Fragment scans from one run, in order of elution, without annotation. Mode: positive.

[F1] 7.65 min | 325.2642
- small [≤ 15 %]: 322.3379,322.1807,296.9307,296.2280,292.8770,285.2262,273.1910,245.8595,240.1569,215.1187,171.1287
- medium [15–50 %]: 323.2397,303.1806,294.2283,267.1616,213.0656,199.1209
- large [> 50 %]: 323.1986

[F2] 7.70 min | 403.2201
- medium [15–50 %]: 400.7488,380.8064,328.6638,200.9444,130.9979
- large [> 50 %]: 359.2912,354.1300,321.0659,303.1818,285.1703,275.2072,271.0756,267.1640,229.2199,223.1315,211.2038,161.0637,139.1487

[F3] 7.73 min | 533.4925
- small [≤ 15 %]: 531.3654,495.3933,495.3552,416.8447,403.0550,345.1275,306.1888,304.9954,285.1745,277.1420,271.1181,259.0575,190.0311,170.0778,142.0752,109.0976
- medium [15–50 %]: 279.2486
- large [> 50 %]: 278.2444

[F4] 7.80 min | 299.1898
- medium [15–50 %]: 297.1852,195.1242,187.1067,150.8077,136.1157
- large [> 50 %]: 297.2428,281.2491,279.2101,267.1684,256.2356,246.8865,238.2251,195.1437,187.0822,187.0393,172.0876,149.1259,137.1355

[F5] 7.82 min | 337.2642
- medium [15–50 %]: 334.2988,325.6795,257.1838,171.1230
- large [> 50 %]: 335.1815,334.2552,329.1963,311.1934,297.1184,295.2072,294.1902,277.7123,275.2083,252.1464,232.0763,226.0906,184.9595,179.0683

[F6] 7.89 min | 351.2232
- medium [15–50 %]: 329.7332,304.0789,289.1652,266.9106,252.0202,235.1276,221.1235,211.1201,162.9868,129.0666,118.0536
- large [> 50 %]: 349.2643,349.1799,335.2906,303.1801,285.1721,267.1625,95.0848

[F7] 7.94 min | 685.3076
- medium [15–50 %]: 683.5052,640.2864,589.4078,589.2420,560.9698,505.2200,461.1924,451.0901,273.1867,236.1233,227.1392,151.0767
- large [> 50 %]: 639.2769,622.2786,621.2803,590.2460,562.2459,561.2496

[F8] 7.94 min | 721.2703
- large [> 50 %]: 719.3082,703.2645,659.1410,633.2708,618.2689,616.2686,592.0054,575.5497,541.2297,357.2229,343.1412,316.2021,315.8448,310.2737,304.8877,286.0898,219.0999,186.9543

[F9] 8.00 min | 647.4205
- small [≤ 15 %]: 647.4295,497.3528,363.2150,362.2065,347.1902,345.1984,327.2147,207.1019
- medium [15–50 %]: 361.2046,344.1978
- large [> 50 %]: 343.1951

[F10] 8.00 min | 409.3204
- large [> 50 %]: 407.3192,407.2708,407.1288,390.9360,378.2354,371.2317,327.1931,323.2377,315.9117,305.2455,303.3047,300.2207,255.8988,227.1750,225.0859,211.9766,203.1793,157.0624

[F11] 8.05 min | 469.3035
- small [≤ 15 %]: 242.2521
- medium [15–50 %]: 467.3477,466.5346,466.3936,449.3084,444.3398,435.3237,377.7407,371.2566,343.2017,330.0946,266.1242,218.1560,215.1824,183.1208,135.9555
- large [> 50 %]: 467.5392,467.2852

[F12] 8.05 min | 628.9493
- small [≤ 15 %]: 627.1526,626.3704,345.2001,331.2745,323.7501,275.1644,259.2011,209.2070,193.1306,171.1256,163.1469,121.1060
- medium [15–50 %]: 362.2081,361.2070,349.2091,344.1988,305.2513
- large [> 50 %]: 343.1950

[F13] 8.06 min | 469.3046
- medium [15–50 %]: 467.7940,466.2953,429.3066,425.2050,391.1846,387.2580,380.2555,362.2175,343.1997,325.1806,307.2139,253.1178,230.1611,219.1007,133.0999
- large [> 50 %]: 467.5404,467.3041,466.5281

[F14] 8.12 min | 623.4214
- small [≤ 15 %]: 621.2563,565.2535,507.0140,459.2173,454.8092,449.2868,449.1476,362.2114,345.2532,345.1992,327.7803,285.2084,271.2591,221.1942,119.9773
- medium [15–50 %]: 361.2034,344.1951
- large [> 50 %]: 343.1939

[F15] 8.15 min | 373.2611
- medium [15–50 %]: 364.1287,349.1993,343.1776,335.1616,332.2602,330.1593,306.2480,297.1834,269.7009,263.1290,219.1093,131.0548,110.1019
- large [> 50 %]: 371.2630,371.2335,341.6716,284.1338,231.2551

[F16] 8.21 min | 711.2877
- medium [15–50 %]: 667.2919,602.2198,598.7667,595.2650,587.4437,586.2817,581.2835,580.2587,579.2634,492.5101,438.2274,391.2085,362.2064,337.1803,271.1429
- large [> 50 %]: 624.3011,609.2601,596.2928

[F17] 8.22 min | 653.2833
- medium [15–50 %]: 651.4182,650.9408,636.2932,607.2845,603.2667,592.2844,576.2935,576.2659,575.2657,562.2584,548.2745,547.2320,350.2212,349.2447,347.1685,247.1340,223.9174
- large [> 50 %]: 349.2099

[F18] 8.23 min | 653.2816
- medium [15–50 %]: 650.9229,650.4140,636.2849,607.3011,603.2784,596.2464,576.2766,575.2468,519.2555,491.1973,460.2234,405.3022,350.2193,345.2168,285.1483
- large [> 50 %]: 635.2764,547.2380,349.2130

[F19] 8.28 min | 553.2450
- large [> 50 %]: 528.0089,510.3095,430.2433,419.1973,402.3245,356.4037,335.0710,305.0687,299.1971,297.0260,240.1514,223.1466,178.1321,172.0068,162.0911,149.0969,137.1323,107.0781

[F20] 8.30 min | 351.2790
- small [≤ 15 %]: 349.1528,343.1984,340.1466,335.2966,333.1280,331.3051,329.2090,306.0774,303.2291,302.1069,301.0596,205.0848,187.1422,173.9674,136.1248,131.0845,111.0815
- large [> 50 %]: 349.2121

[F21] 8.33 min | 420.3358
- medium [15–50 %]: 418.1747,417.9062,403.3457,402.3327,384.4701,366.3046,328.2527,304.2299,292.2206,289.1958,278.2060,264.1885,223.2088,206.1494,194.0998,192.1337,107.0698
- large [> 50 %]: 249.2043

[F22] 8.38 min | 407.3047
- large [> 50 %]: 388.2855,368.9960,368.3089,367.2203,366.9801,366.2941,365.9932,349.3418,339.2158,319.1988,307.6751,294.9958,235.1554,207.0052,202.8794,178.0793,167.0780,160.8596

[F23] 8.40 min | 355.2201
- medium [15–50 %]: 349.1783,326.1763,221.2246,198.1868,167.1039,141.9547
- large [> 50 %]: 353.2816,336.7461,331.2979,325.2352,314.2349,297.1021,288.9233,263.2688,220.9367,137.9099,101.0451,99.0618

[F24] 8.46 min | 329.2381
- large [> 50 %]: 327.2684,299.2304,296.2136,286.3035,286.1810,283.1286,282.2150,279.1373,237.1799,237.1493,233.1602,225.1610,219.1037,203.1825,203.0294,194.1665,133.1045,119.0853

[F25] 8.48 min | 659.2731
- small [≤ 15 %]: 657.4696,555.9001,411.0908,371.2583,364.2165,363.2274,352.2270,349.2519,345.2109,340.2904,339.1822,308.2683,245.9838,232.0249,203.1116,198.9211
- medium [15–50 %]: 339.2875
- large [> 50 %]: 351.2276

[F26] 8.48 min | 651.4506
- small [≤ 15 %]: 635.2696,585.6646,575.2706,573.2441,500.2032,439.2860,413.2404,364.2291,359.2085,351.2186,347.2051,345.1168,343.1909,329.2321
- medium [15–50 %]: 363.2196,346.2144,339.2846
- large [> 50 %]: 345.2090

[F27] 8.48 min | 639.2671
- medium [15–50 %]: 637.3055,589.2536,581.2437,562.2487,552.2490,551.2818,517.2073,507.2299,502.2002,488.1928,487.2099,477.1977,475.2327,475.1939,393.0844,307.2646,296.2170
- large [> 50 %]: 561.2480

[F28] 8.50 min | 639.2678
- medium [15–50 %]: 637.3029,621.2686,591.2573,590.3216,589.2397,581.2383,563.2576,562.2504,552.2829,551.2497,534.2382,525.1940,505.2135,488.1929,458.2158,393.0843,331.2699
- large [> 50 %]: 561.2489

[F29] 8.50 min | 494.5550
- large [> 50 %]: 492.4079,477.7365,475.1732,419.2826,355.2584,349.0694,343.7683,335.1655,329.2560,304.2348,295.2174,289.9270,288.9204,284.1776,270.3127,269.0804,243.2815,242.2879

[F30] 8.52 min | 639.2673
- small [≤ 15 %]: 477.1914,476.2206,462.2001,392.1657
- medium [15–50 %]: 637.2896,635.3592,623.2776,622.2729,589.2504,562.2587,551.2675,533.2208,506.2071,490.2181,475.2093,339.2961
- large [> 50 %]: 621.2692,561.2505

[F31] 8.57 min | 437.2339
- medium [15–50 %]: 435.6906,434.2732,403.2656,394.4108,391.1684,390.6767,384.0290,373.0587,349.2532,312.6727,272.2466,219.0445,159.1170,145.0681
- large [> 50 %]: 414.0212,401.2698,339.2923,133.0285

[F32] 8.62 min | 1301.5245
- small [≤ 15 %]: 1171.6198,882.5227,798.7126,757.2739,673.4091,654.2938,651.9977,646.3840,635.2692,634.2677,619.2586,574.2505,573.2483,394.1431
- medium [15–50 %]: 653.2857,652.2840,633.2731
- large [> 50 %]: 651.2822

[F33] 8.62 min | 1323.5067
- small [≤ 15 %]: 1323.5248,1267.0040,1264.1223,1261.0741,936.3447,745.2722,700.0764,689.2478,675.2675,673.4401,673.3988,671.9843,651.3830,583.9476,557.2203,433.2504
- large [> 50 %]: 674.2646,673.2623

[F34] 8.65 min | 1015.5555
- small [≤ 15 %]: 967.2050,951.3439,926.1165,921.5732,905.3615,676.2710,674.0547,671.3498,651.2930,633.7451,551.1946,482.8188,456.8244,452.1485,383.2775
- medium [15–50 %]: 675.2641,674.2667
- large [> 50 %]: 673.2626

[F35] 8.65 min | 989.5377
- small [≤ 15 %]: 929.1899,729.1734,689.2261,676.2764,674.3701,655.2543,641.2365,616.7347,613.2434,574.2576,564.0724,551.3768,498.9137,399.9093,226.9477
- medium [15–50 %]: 675.2620
- large [> 50 %]: 674.2643,673.2659

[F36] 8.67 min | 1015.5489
- small [≤ 15 %]: 974.4525,681.2194,665.2285,658.1985,652.1872,635.2237,616.2349,614.2440,613.2377,588.3457,403.2776,396.8666,357.2345,318.9442,302.2074
- medium [15–50 %]: 675.2682
- large [> 50 %]: 674.2659,673.2621

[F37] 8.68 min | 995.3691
- small [≤ 15 %]: 867.4556,738.2134,708.2408,707.2357,689.2433,676.2704,671.0653,641.2252,635.2242,614.2487,583.1818,513.1865,481.3324,430.9370,309.1706
- medium [15–50 %]: 675.2722,674.2653
- large [> 50 %]: 673.2643

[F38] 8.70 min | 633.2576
- small [≤ 15 %]: 630.3270,609.3989,574.2581,460.2252,294.2712,167.1087
- medium [15–50 %]: 573.2450,570.4471,569.4434,552.4426,488.2099,487.2100,332.2209,331.2138,314.2135,313.2046
- large [> 50 %]: 551.4346,295.1943

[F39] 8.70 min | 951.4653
- small [≤ 15 %]: 698.2687,697.2511,677.2296,666.2256,665.2324,647.9480,646.2620,637.2334,575.2067,573.1892,505.3312,503.1635
- medium [15–50 %]: 696.2413,674.2648,673.2594,636.2266
- large [> 50 %]: 695.2438,635.2209

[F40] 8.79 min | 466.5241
- large [> 50 %]: 464.2881,426.2846,425.3440,424.2708,399.0413,398.7948,387.2693,372.0254,321.1408,295.1968,242.2891,237.1521,234.1517,214.2547,214.0159,212.1739,172.0014,142.0776

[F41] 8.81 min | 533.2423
- small [≤ 15 %]: 528.3791,502.2297,501.2249,422.3657,404.8433,303.2392,296.2168,251.1610,238.1002,205.0193,175.1113,145.1042
- medium [15–50 %]: 531.3557,517.2462,516.2492,500.2206,493.3398
- large [> 50 %]: 515.2448

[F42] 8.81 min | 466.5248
- medium [15–50 %]: 438.5394,365.2768,342.7727,328.1229,301.2116,248.0357,195.1188
- large [> 50 %]: 446.3724,443.8320,423.8227,338.7569,331.2163,285.7298,264.9565,251.0761,242.2829,227.0973,197.1201

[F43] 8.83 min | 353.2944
- medium [15–50 %]: 319.1043,313.2075,299.7388,299.2462,288.9250,269.6982,231.1466,222.1221,213.1356,204.1313,195.1218,194.1429,168.1885,147.1181,126.0120,122.1037,113.0327
- large [> 50 %]: 351.2744

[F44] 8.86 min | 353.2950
- medium [15–50 %]: 339.2223,335.3039,332.3148,323.2952,319.3173,315.1873,313.2948,313.2433,313.2034,298.8053,287.1513,280.0822,277.1918,252.9371,220.9369,214.1441,189.1241
- large [> 50 %]: 351.2697

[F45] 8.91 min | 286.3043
- small [≤ 15 %]: 284.0237,266.2715,256.8906,249.1187,240.7769,231.2103,226.0550,225.1791,222.1756,220.9323,216.9262,213.1727,204.1627,168.1447,155.0141,150.1366,135.1168
- large [> 50 %]: 284.2951

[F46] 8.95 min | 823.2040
- medium [15–50 %]: 821.1658,819.5526,736.2530,653.6863,590.2551,589.2438,496.2867,474.3069,466.5409,281.0630,241.0551,158.9694
- large [> 50 %]: 821.2554,805.2188,774.1797,773.1734,746.2032,745.1788

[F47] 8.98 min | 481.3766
- medium [15–50 %]: 463.3781,450.7530,450.3347,443.2794,397.2629,381.2901,338.2773,337.2737,332.8018,294.9410,280.1760,263.2297,258.0692,205.1992,129.0984,98.0362
- large [> 50 %]: 379.2823,113.0207

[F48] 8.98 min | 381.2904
- large [> 50 %]: 379.3404,378.7863,378.2829,366.3548,340.2868,332.2153,313.2016,297.2699,287.8571,281.0829,279.0013,255.1741,219.0042,192.1832,182.9998,147.1230,145.9472,114.9836

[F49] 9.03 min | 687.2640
- small [≤ 15 %]: 685.6141,658.2406,641.2341,615.2393,614.2438,613.2352,552.2047,513.1877,407.3198,381.2906,364.3028,364.1622,359.2527,350.2148,341.1524,286.2171,190.1213
- large [> 50 %]: 687.2739

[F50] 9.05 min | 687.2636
- medium [15–50 %]: 684.4444,683.4792,669.2816,667.2690,656.2355,614.2461,563.3425,557.6692,557.3214,554.1871,521.2922,407.6506,401.2925,332.2960
- large [> 50 %]: 641.2281,615.2482,613.2386,353.2996

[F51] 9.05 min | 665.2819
- small [≤ 15 %]: 614.7272,546.2547,545.2134,501.2278,488.2123,487.2099,385.2375,311.2907,306.2747
- medium [15–50 %]: 649.2955,648.2823,602.2433,601.2467,500.2207,381.2939
- large [> 50 %]: 647.2842,574.2495,573.2476

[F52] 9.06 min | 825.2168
- small [≤ 15 %]: 823.5509,805.2074,779.1983,751.2108,721.1904,719.1674,694.2053,648.1430,647.1442,501.2451,333.1455
- medium [15–50 %]: 823.2097,738.1847,693.1841,687.2778,610.2891,524.2775
- large [> 50 %]: 737.1796

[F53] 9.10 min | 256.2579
- large [> 50 %]: 254.1771,249.1097,248.0678,240.2803,239.2540,235.1526,218.0478,204.1630,194.1337,188.9839,187.0040,180.0450,171.9786,149.1338,137.8749,111.0840,103.0836,89.0584

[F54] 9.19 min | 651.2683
- medium [15–50 %]: 648.5876,648.4337,633.2732,617.4474,605.2515,591.2769,579.2867,577.2646,577.2239,564.5033,524.8408,491.2118,487.7256,396.1969,325.1849
- large [> 50 %]: 592.2684,575.2642,573.2458

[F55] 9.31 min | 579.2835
- medium [15–50 %]: 564.2572,551.2933,533.2513,523.2989,488.2487,478.1541,462.2935,462.2284,461.2365,446.2293,422.2365,352.0095,306.8881,277.1586,275.0420,200.9275
- large [> 50 %]: 562.2874,561.2829

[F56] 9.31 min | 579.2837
- small [≤ 15 %]: 577.4281,551.3340,524.3104,478.2385,474.2397,463.2233,446.2031,426.2849,407.2230
- medium [15–50 %]: 562.2908,551.2977,550.2596,533.2504,523.3061,507.2969,461.2326,306.8965
- large [> 50 %]: 561.2888

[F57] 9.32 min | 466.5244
- large [> 50 %]: 447.2982,444.1928,442.1648,440.3211,427.3160,395.1824,391.3183,365.3568,358.1454,353.2879,325.2236,301.0632,300.9699,242.2832,218.2030,214.2579,191.9319,93.0693

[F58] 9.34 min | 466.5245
- large [> 50 %]: 463.1972,433.1255,429.4138,423.2617,412.2538,389.8630,384.8216,341.2858,325.9886,309.8919,302.2974,293.9365,262.0295,255.2851,239.1457,214.2578,210.9668,181.0849

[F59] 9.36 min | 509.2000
- small [≤ 15 %]: 497.3226,463.2742,353.2954,313.1976,308.8941,292.9307,279.1704,133.0883
- medium [15–50 %]: 507.3426,506.5447,489.8321,456.2666,420.3158,419.3145,409.3316,407.3100,379.2778
- large [> 50 %]: 381.2954

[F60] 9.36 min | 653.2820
- medium [15–50 %]: 623.2855,566.3002,561.3096,536.2361,534.2562,503.2452,475.2045,431.3336,407.2377,340.1578,324.2265,235.1458,221.1234,203.1399,146.0239
- large [> 50 %]: 651.2865,610.3161,609.3058

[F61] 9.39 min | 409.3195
- medium [15–50 %]: 384.1903,379.2479,369.3696,333.3030,332.2993,312.3080,310.3203,281.2335,276.9409,257.1910,210.9876,202.1403,182.0213,133.0681,130.9846,126.9546,101.0067
- large [> 50 %]: 407.3150

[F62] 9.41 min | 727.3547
- large [> 50 %]: 725.5009,711.3678,694.4485,685.4531,607.2966,583.1016,566.3066,559.2632,547.3330,546.2707,534.4279,417.2120,394.2029,389.9858,349.9263,228.0167,226.9510,103.0755

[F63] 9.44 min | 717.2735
- medium [15–50 %]: 671.2264,658.2798,639.2576,631.2821,628.2430,613.2443,612.2296,607.2896,602.2534,601.2499,557.2516,431.9137,398.8563,332.2901,226.9536,205.1624
- large [> 50 %]: 630.2799,629.2722

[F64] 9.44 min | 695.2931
- medium [15–50 %]: 649.2597,635.2825,607.2880,606.2446,594.2759,593.2814,592.2645,591.2623,579.3135,508.2513,507.2466,463.2510
- large [> 50 %]: 609.2901,608.3037,590.2449,580.2660,579.2545,535.2705

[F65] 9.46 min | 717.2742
- small [≤ 15 %]: 685.2680,657.2676,615.2473,613.2375,601.2460,584.2296,529.2173,464.1831
- medium [15–50 %]: 631.2858,628.2374,612.2385,607.2932,602.2537,558.2523,557.2521,226.9544
- large [> 50 %]: 630.2808,629.2784

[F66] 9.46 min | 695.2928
- medium [15–50 %]: 693.4695,607.2838,593.2737,590.2513,589.2504,563.2751,562.2540,517.2224,515.2007,505.2003,479.2042,288.9294
- large [> 50 %]: 649.2653,635.2849,610.3071,609.3019,608.3008,507.2467

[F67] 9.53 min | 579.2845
- small [≤ 15 %]: 474.1462,307.8913,177.1242,158.9673
- medium [15–50 %]: 577.3931,576.8860,576.3871,562.2920,549.2848,533.2558,531.2446,522.3716,448.2276,433.2336,432.1944
- large [> 50 %]: 577.2787,561.2846,461.2365

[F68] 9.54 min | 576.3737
- medium [15–50 %]: 574.4387,573.3964,546.4803,536.7254,521.2861,504.7722,461.2506,446.2595,431.6773,430.9291,309.1253,306.9002,232.1281,187.1125,158.9704
- large [> 50 %]: 562.2921,561.2854,235.1338

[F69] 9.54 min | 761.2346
- medium [15–50 %]: 746.2372,745.2297,714.2100,713.2160,711.2297,702.2183,686.2211,684.2347,610.1622,561.2820,548.2078,446.1838,363.1578,288.9149,258.9523
- large [> 50 %]: 743.2410,685.2203,683.2274

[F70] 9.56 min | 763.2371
- small [≤ 15 %]: 730.2109,713.2162,702.2580,673.2435
- medium [15–50 %]: 761.3431,746.2404,745.2325,743.2417,712.2338,711.2122,687.2493,686.2207,684.2260,683.2196,639.1732,599.1793
- large [> 50 %]: 761.2526,685.2193

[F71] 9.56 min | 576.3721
- small [≤ 15 %]: 530.2206,465.8616,433.2419,319.1578,303.0906,254.0212,147.1205
- medium [15–50 %]: 574.4178,573.3924,562.6314,562.2973,551.2979,482.7562,441.3329,282.3188,240.9190,173.0946
- large [> 50 %]: 561.2885

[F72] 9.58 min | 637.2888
- medium [15–50 %]: 635.2902,620.2900,619.2880,587.2615,561.2750,550.2837,549.2864,531.2428,505.2534,503.2437,499.2078,430.9143,422.2404,421.2320,362.9227,158.9635
- large [> 50 %]: 560.2765,559.2698

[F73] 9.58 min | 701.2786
- medium [15–50 %]: 660.2810,658.2610,614.2547,613.2270,597.2520,569.6155,558.1967,556.2090,498.8940,430.9100,425.1347,362.9284,304.0542,295.0566,290.9207,226.9476
- large [> 50 %]: 657.2669,656.2582

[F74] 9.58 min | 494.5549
- medium [15–50 %]: 430.0901,252.2664
- large [> 50 %]: 492.5506,487.8735,473.2487,463.7539,362.9238,288.9274,282.8972,271.3247,270.3215,267.1640,242.2751,238.9270,220.9309,200.1073,182.1469,80.9064

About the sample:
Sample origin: Cyanobacteria
MS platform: maXis
Preparation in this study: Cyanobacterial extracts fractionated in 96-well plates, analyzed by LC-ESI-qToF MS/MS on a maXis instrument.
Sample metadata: method: LC-ESI-qToF MS/MS, maXis
Title: Cyanobacteria
MassIVE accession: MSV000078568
